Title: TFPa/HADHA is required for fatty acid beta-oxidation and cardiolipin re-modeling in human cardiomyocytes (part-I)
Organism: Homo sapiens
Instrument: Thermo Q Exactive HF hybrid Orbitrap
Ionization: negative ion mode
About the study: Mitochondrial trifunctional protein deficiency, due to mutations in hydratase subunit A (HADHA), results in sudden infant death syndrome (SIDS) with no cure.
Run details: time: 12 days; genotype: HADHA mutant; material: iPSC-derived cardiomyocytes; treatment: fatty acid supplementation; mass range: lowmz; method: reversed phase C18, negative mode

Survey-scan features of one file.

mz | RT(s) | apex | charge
215.900 | 655 | 1.5e5 | -
212.093 | 656 | 2.2e5 | -
146.024 | 656 | 1.4e5 | -
139.006 | 657 | 7.1e5 | -
116.920 | 657 | 1.4e5 | -
102.931 | 657 | 2.4e5 | -
259.119 | 657 | 2.0e5 | -
118.968 | 657 | 1.7e5 | -
391.259 | 657 | 1.4e5 | -
128.034 | 657 | 1.3e5 | -
212.056 | 658 | 2.5e5 | -
370.244 | 659 | 1.5e5 | -
473.282 | 659 | 1.4e5 | -
243.953 | 659 | 5.4e5 | -
620.465 | 659 | 1.5e5 | -
159.978 | 660 | 2.4e5 | -
115.919 | 660 | 1.1e6 | -
134.046 | 660 | 2.1e5 | -
493.361 | 660 | 2.0e5 | -
777.593 | 660 | 1.5e5 | -
212.017 | 660 | 7.4e5 | -
212.134 | 660 | 6.8e5 | -
116.927 | 660 | 6.6e5 | -
368.247 | 660 | 4.0e5 | -
220.020 | 660 | 1.8e5 | -
820.643 | 660 | 1.7e5 | -
143.070 | 661 | 1.3e5 | -
212.051 | 661 | 1.3e5 | -
212.100 | 663 | 1.4e5 | -
122.035 | 663 | 1.9e5 | -
121.943 | 664 | 2.4e5 | -
212.055 | 664 | 2.1e5 | -
114.935 | 664 | 1.7e5 | -
465.325 | 664 | 2.9e5 | 1
453.234 | 664 | 2.1e5 | -
211.228 | 664 | 2.0e5 | -
437.239 | 664 | 2.0e5 | -
303.233 | 664 | 1.5e5 | -
157.011 | 664 | 1.5e5 | -
421.208 | 664 | 1.4e5 | -
